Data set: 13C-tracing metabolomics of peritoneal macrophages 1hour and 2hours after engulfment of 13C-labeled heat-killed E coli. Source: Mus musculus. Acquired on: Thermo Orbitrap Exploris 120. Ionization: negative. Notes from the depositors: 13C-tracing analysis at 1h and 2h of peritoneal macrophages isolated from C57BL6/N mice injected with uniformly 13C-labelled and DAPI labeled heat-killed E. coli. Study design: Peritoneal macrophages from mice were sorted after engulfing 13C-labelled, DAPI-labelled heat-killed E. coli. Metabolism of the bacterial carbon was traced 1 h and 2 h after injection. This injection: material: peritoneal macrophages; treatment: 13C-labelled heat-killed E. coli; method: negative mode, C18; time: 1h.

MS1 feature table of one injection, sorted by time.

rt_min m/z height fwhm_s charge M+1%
3.46 758.527 2.1e5 20 - -
3.46 161.914 1.1e5 10 - -
3.46 108.902 1.0e5 16 - -
3.46 72.607 9.9e4 16 - -
3.46 795.165 9.4e4 2 - -
3.46 514.370 7.0e4 2 - -
3.47 367.256 2.9e5 2 - -
3.47 134.897 2.3e5 2 - -
3.47 147.959 1.4e5 8 - -
3.47 529.297 9.1e4 4 - -
3.47 595.370 8.5e4 4 - -
3.47 793.168 1.6e5 2 - -
3.47 688.482 1.2e5 4 - -
3.47 728.560 1.1e5 2 - -
3.47 277.058 7.5e4 8 - -
3.48 713.426 2.3e5 13 - -
3.48 648.308 1.4e5 4 - -
3.48 75.506 1.2e5 34 - -
3.48 461.349 1.1e5 11 - -
3.48 734.436 9.7e4 5 - -
3.48 538.396 9.6e4 10 - -
3.48 281.129 7.5e4 2 - -
3.48 842.525 7.5e4 2 - -
3.48 867.595 1.1e5 3 - -
3.48 311.981 7.9e4 3 - -
3.48 743.524 7.3e4 4 - -
3.49 681.553 2.2e5 6 - -
3.49 741.542 1.1e5 2 - -
3.49 710.472 7.2e4 3 - -
3.49 185.075 7.8e4 2 - -
3.50 367.247 2.1e5 2 - -
3.50 723.981 1.3e5 2 - -
3.50 80.975 1.2e5 12 - -
3.50 737.494 6.8e4 1 - -
3.50 381.240 1.5e5 11 - -
3.50 307.194 1.4e5 10 - -
3.50 536.406 1.3e5 22 - -
3.50 306.197 1.3e5 2 - -
3.50 298.156 1.2e5 3 - -
3.50 509.394 1.2e5 6 - -
